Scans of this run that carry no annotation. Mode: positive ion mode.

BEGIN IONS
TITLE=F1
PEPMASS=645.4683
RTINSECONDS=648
645.4626 999
643.5244 173
133.0832 135
157.1186 130
179.1428 120
171.1170 114
337.2697 112
642.5934 112
534.5272 110
87.0419 108
642.6608 108
123.1134 106
177.0179 102
305.1437 100
414.9730 100
545.3776 100
643.6213 100
104.0053 98
END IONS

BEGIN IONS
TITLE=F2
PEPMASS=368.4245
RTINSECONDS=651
368.4247 999
324.3272 177
121.0620 166
187.1053 153
350.1689 134
184.8834 132
366.3776 132
338.3115 127
116.0279 125
80.9479 121
174.0762 119
234.1745 112
360.8735 93
326.3386 91
116.0515 86
325.3482 82
324.9826 78
293.1352 71
END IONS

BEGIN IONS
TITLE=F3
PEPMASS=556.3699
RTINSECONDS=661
89.0576 999
87.0440 792
367.7638 779
158.9556 765
429.3956 753
302.1305 740
168.1115 727
554.3750 714
133.0822 688
496.2245 675
127.0352 662
244.1126 662
299.2556 662
553.6263 662
218.9141 649
458.3941 649
355.1899 636
500.3914 636
END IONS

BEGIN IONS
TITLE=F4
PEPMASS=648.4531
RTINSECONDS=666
648.4510 999
264.2675 555
282.2783 359
535.3215 259
646.5661 229
213.0755 225
292.3062 201
265.2738 180
646.6504 162
646.4850 139
339.3178 134
331.2915 127
353.2633 123
632.6396 118
326.2130 116
425.2181 116
284.2925 115
179.0022 113
END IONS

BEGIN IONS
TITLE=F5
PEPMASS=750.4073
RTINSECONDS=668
709.3803 999
710.3835 430
711.3806 425
712.3911 213
747.4870 117
709.4638 100
184.0763 93
748.5204 87
203.1297 84
747.5292 83
605.5359 78
747.5095 66
183.1996 63
481.3967 62
620.5394 62
352.3749 58
87.0396 55
101.0707 55
END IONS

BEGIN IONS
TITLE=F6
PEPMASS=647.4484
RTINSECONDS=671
647.4482 999
213.0749 739
264.2672 399
214.0809 251
265.2714 202
231.0821 197
536.3174 194
177.0547 179
195.0624 163
645.5383 163
535.3220 158
230.1426 140
193.0853 131
139.0796 126
441.2945 125
589.4834 125
117.0858 118
98.9888 117
END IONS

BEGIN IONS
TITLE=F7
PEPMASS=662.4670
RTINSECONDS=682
662.4689 999
549.3359 630
225.0765 602
550.3467 323
660.6305 212
179.0701 208
660.5078 194
601.4407 192
437.2147 173
304.1624 169
226.0789 157
602.4470 155
197.0783 148
106.9680 140
145.0793 140
143.0844 136
607.3875 132
228.2141 130
END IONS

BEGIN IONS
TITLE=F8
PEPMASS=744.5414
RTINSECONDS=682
251.0906 999
744.5430 666
184.0707 547
269.1019 412
381.2234 313
233.0816 302
195.0032 295
603.5358 220
600.5101 216
742.5942 214
308.1499 212
605.5535 187
107.0832 151
363.2087 149
604.5353 146
617.5084 135
382.2282 133
603.6309 133
END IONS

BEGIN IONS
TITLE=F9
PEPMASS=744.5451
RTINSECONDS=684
269.0987 999
251.0912 937
605.5500 646
744.5441 574
252.0950 376
270.1016 348
195.0090 337
184.0738 293
604.5408 288
233.0817 263
606.5486 258
600.5139 203
602.5153 203
308.1465 201
616.5635 190
165.0533 185
553.3838 183
599.4896 183
END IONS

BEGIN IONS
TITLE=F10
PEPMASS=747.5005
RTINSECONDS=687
709.3792 999
320.1518 596
184.0728 577
605.5445 495
603.5366 433
747.4960 420
710.3843 333
195.0015 279
302.1400 230
604.5428 227
159.1415 208
398.9703 208
512.3721 195
476.3468 181
275.0119 176
292.1802 176
234.9880 173
452.3475 171
END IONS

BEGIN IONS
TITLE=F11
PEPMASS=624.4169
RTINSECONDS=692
495.2649 999
551.3256 569
439.2055 454
552.3264 284
607.3873 177
383.1385 167
496.2704 123
313.2741 122
440.2053 107
553.3417 105
85.1045 104
380.2068 104
608.3956 104
450.9767 100
282.2844 98
344.2379 95
80.9423 93
121.0990 89
END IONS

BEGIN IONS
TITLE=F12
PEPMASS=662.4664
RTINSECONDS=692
225.0748 999
549.3377 765
662.4670 693
660.6376 392
659.5142 381
264.2633 352
551.3143 341
283.2599 327
489.3171 323
489.4144 309
233.1689 280
301.2115 273
601.4382 262
233.1981 248
658.5057 248
193.1266 244
200.1398 244
551.3570 234
END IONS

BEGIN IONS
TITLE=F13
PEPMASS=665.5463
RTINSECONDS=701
276.1220 999
204.1375 506
277.1291 329
439.1971 208
261.1629 202
663.6310 182
295.1329 174
80.9496 164
294.1341 159
177.1266 147
354.3736 145
665.5443 135
242.2866 133
121.0642 131
266.1382 129
91.0534 127
406.2526 127
497.2656 127
END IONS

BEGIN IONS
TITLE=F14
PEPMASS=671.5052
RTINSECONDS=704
671.5009 999
558.3672 677
311.2990 564
316.1175 508
668.6295 508
87.0413 485
586.9829 417
447.3465 412
615.4614 406
239.0887 384
341.3094 384
211.0999 372
634.2843 355
669.5331 350
142.8892 339
372.4377 339
390.2430 322
446.2414 322
END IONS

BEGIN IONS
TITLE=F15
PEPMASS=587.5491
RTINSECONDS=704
587.5536 999
474.3125 632
475.3197 458
530.3782 351
418.2499 278
419.2565 194
531.3834 162
362.1899 156
474.3752 149
532.3763 97
473.7519 90
530.2090 89
230.1106 87
477.3256 84
107.0444 82
210.0387 82
342.2142 82
234.8906 80
END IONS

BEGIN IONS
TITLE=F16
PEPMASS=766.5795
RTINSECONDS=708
766.5814 999
164.0060 519
627.5264 360
625.5190 289
184.0724 245
646.5579 235
698.5763 235
628.5333 209
95.0844 200
120.9638 200
178.2103 170
115.0753 164
631.4847 164
626.5195 161
213.1116 157
464.3690 151
495.4144 151
146.1610 149
END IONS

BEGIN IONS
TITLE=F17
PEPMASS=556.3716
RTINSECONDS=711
264.2681 999
265.2704 568
253.2673 325
282.2792 314
252.2697 287
203.1317 179
218.2765 179
87.0431 157
127.1428 157
238.1429 153
90.9796 148
147.0855 148
226.2543 146
64.0740 144
135.1208 144
158.9632 144
82.0678 141
151.1491 141
END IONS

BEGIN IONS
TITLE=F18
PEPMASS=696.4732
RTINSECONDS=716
623.3859 999
624.3896 271
568.3187 192
625.3889 154
149.0930 145
679.4477 131
576.4904 122
567.3234 119
645.3625 96
694.5666 90
285.2411 89
404.6667 81
694.6307 79
331.2219 78
233.1772 77
511.2616 76
219.1284 70
601.5135 69
END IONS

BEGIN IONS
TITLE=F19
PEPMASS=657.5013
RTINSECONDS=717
657.5038 999
341.2854 183
339.2961 181
133.1011 150
319.2245 133
116.0809 127
349.2416 127
355.2932 123
185.1409 117
375.2509 115
342.3071 114
615.5464 114
282.2936 112
109.0583 110
320.2572 110
367.2820 108
217.1197 106
415.3322 106
END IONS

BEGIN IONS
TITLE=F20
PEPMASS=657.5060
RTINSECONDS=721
657.5035 999
319.2235 175
135.0074 172
377.2672 161
320.2291 149
153.1252 147
339.3139 142
370.3338 142
578.6459 142
225.0835 138
308.2878 135
169.0923 131
109.0961 129
195.1184 129
336.3653 126
619.5406 126
278.2148 122
495.2551 122
END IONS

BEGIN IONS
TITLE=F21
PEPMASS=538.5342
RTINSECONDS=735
282.2781 999
283.2849 235
264.2708 144
299.3083 138
300.3082 134
281.2946 120
254.2489 111
284.2918 110
282.3147 102
256.2689 90
520.5046 78
80.9482 76
301.2979 76
349.3302 76
311.2953 74
536.6104 74
305.0691 73
427.4308 73
END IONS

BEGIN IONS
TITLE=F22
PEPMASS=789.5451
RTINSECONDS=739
184.0713 999
789.5452 938
157.1291 302
235.0892 281
164.0049 254
297.0946 254
649.5154 251
280.0873 226
279.0864 208
402.2588 205
354.1621 203
666.4904 188
786.5929 183
508.3857 175
327.2253 170
786.6359 170
125.0864 167
298.1006 167
END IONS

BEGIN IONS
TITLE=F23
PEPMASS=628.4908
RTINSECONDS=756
560.5043 999
561.5062 640
313.2702 252
561.5842 197
265.3048 132
626.6480 120
562.5080 118
523.6194 108
561.0143 103
522.6555 100
163.0091 96
260.2360 96
626.5520 94
296.9875 93
430.1384 93
563.5164 91
195.1689 89
203.9354 89
END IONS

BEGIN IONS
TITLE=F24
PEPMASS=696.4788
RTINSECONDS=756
560.5015 999
561.5056 167
694.6238 109
507.2730 83
369.3479 81
309.2387 80
87.0459 79
525.1580 75
470.3868 74
652.5633 74
117.0948 71
153.0543 70
285.8303 70
436.9597 70
88.0886 69
99.0782 69
310.3093 69
693.4961 69
END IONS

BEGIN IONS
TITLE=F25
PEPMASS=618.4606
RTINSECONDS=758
560.5044 999
561.5016 638
600.9896 182
311.2897 162
254.9747 152
559.5226 152
615.5777 152
195.1355 150
264.1630 150
313.2683 150
264.2761 147
87.0469 142
538.5766 142
190.0211 140
560.5701 140
490.2787 137
82.9455 135
561.6595 130
END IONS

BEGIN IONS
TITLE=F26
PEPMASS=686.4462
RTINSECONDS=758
560.4983 999
561.5062 193
562.5068 176
205.1067 160
355.0783 124
283.2616 121
300.0718 121
370.3577 114
177.1085 112
227.2335 108
241.0665 106
684.6771 101
169.0513 98
394.7289 98
619.5101 98
119.0952 96
239.0565 96
298.2770 96
END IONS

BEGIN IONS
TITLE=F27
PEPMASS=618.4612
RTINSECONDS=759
560.5008 999
561.5049 456
615.5869 231
562.5181 161
147.8174 148
219.1355 144
569.1287 142
556.9731 140
357.2736 137
561.6179 126
371.4034 122
574.3859 122
80.9456 118
222.1414 116
385.4285 116
357.2247 113
276.0616 111
560.6014 111
END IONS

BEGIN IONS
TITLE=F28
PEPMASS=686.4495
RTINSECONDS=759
560.5005 999
561.5048 431
560.5883 164
562.5031 147
205.1041 139
213.1444 123
101.0590 118
135.0980 116
134.0211 111
336.3657 111
420.9901 110
467.7525 108
149.0598 106
241.2273 104
311.3822 101
337.3663 101
138.1372 99
177.1127 99
END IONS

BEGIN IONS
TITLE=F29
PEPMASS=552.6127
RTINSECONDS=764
550.6276 999
282.3129 405
254.2823 369
283.3154 201
212.0139 164
177.1087 162
282.1388 160
89.0653 155
549.3612 153
87.0425 149
295.2922 147
259.2526 145
506.5797 145
123.1156 139
204.9247 139
512.0529 132
410.3310 126
283.2518 124
END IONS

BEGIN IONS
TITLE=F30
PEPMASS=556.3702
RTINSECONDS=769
87.0430 999
203.1259 908
554.4214 768
177.1149 694
553.4100 644
553.6245 545
272.2660 537
88.0457 528
211.0827 528
216.9216 528
283.3255 528
133.0853 512
226.9489 512
297.3335 512
217.0402 503
296.3232 495
521.6060 495
421.2259 487
END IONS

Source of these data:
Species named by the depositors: Homo sapiens
MS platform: maXis
Preparation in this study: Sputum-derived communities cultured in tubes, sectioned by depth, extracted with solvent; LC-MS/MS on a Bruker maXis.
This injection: material: sputum culture section
Data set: 3D WinCF Tubes
